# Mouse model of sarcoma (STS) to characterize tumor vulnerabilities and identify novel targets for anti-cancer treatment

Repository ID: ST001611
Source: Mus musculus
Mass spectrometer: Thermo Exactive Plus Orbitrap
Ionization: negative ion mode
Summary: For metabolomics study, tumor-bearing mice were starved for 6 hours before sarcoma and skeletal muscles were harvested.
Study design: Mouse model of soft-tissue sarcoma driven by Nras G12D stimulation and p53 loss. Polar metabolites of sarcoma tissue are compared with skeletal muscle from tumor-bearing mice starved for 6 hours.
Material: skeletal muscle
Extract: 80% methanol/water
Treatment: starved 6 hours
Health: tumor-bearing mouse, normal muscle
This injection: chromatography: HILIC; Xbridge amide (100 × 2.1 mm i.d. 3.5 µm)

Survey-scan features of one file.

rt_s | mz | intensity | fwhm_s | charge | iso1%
147 | 311.296 | 4.1e4 | 13 | - | -
147 | 209.024 | 3.3e4 | 16 | - | -
147 | 498.289 | 3.2e4 | 11 | - | -
147 | 146.028 | 2.5e4 | 11 | - | -
148 | 95.952 | 1.9e5 | 20 | - | -
148 | 89.034 | 1.8e5 | 5 | - | -
148 | 390.315 | 1.7e5 | 10 | 1 | 31
148 | 132.868 | 1.3e5 | 19 | - | -
148 | 135.945 | 7.7e4 | 18 | - | -
148 | 134.865 | 7.5e4 | 20 | - | -
148 | 89.002 | 3.9e4 | 13 | - | -
148 | 317.226 | 3.0e4 | 6 | - | -
148 | 223.798 | 2.8e4 | 6 | - | -
148 | 217.012 | 1.4e4 | 11 | - | -
148 | 193.070 | 1.0e4 | 9 | - | -
148 | 557.458 | 9.5e3 | 7 | - | -
150 | 89.033 | 2.0e5 | 18 | - | -
150 | 163.908 | 2.9e4 | 5 | - | -
151 | 161.009 | 3.5e4 | 15 | - | -
151 | 125.991 | 3.1e4 | 6 | - | -
151 | 160.062 | 2.2e4 | 10 | - | -
151 | 200.986 | 1.4e4 | 17 | - | -
152 | 512.268 | 3.0e5 | 11 | 1 | 29
152 | 88.998 | 1.8e5 | 11 | - | -
152 | 117.019 | 1.5e5 | 15 | - | -
152 | 168.014 | 1.4e5 | 12 | 1 | 18
152 | 88.012 | 9.9e4 | 17 | - | -
152 | 140.986 | 9.0e4 | 18 | - | -
152 | 83.025 | 6.0e4 | 16 | - | -
152 | 199.038 | 5.0e4 | 7 | - | -
152 | 714.303 | 4.3e4 | 5 | - | -
152 | 167.018 | 3.3e4 | 7 | - | -
152 | 126.996 | 2.7e4 | 15 | - | -
152 | 147.066 | 2.4e4 | 15 | - | -
152 | 215.010 | 1.3e4 | 24 | - | -
153 | 174.023 | 2.6e4 | 6 | - | -
153 | 150.887 | 1.1e4 | 5 | - | -
154 | 89.004 | 3.0e4 | 22 | - | -
154 | 211.001 | 2.6e4 | 13 | - | -
156 | 88.996 | 2.3e5 | 11 | - | -
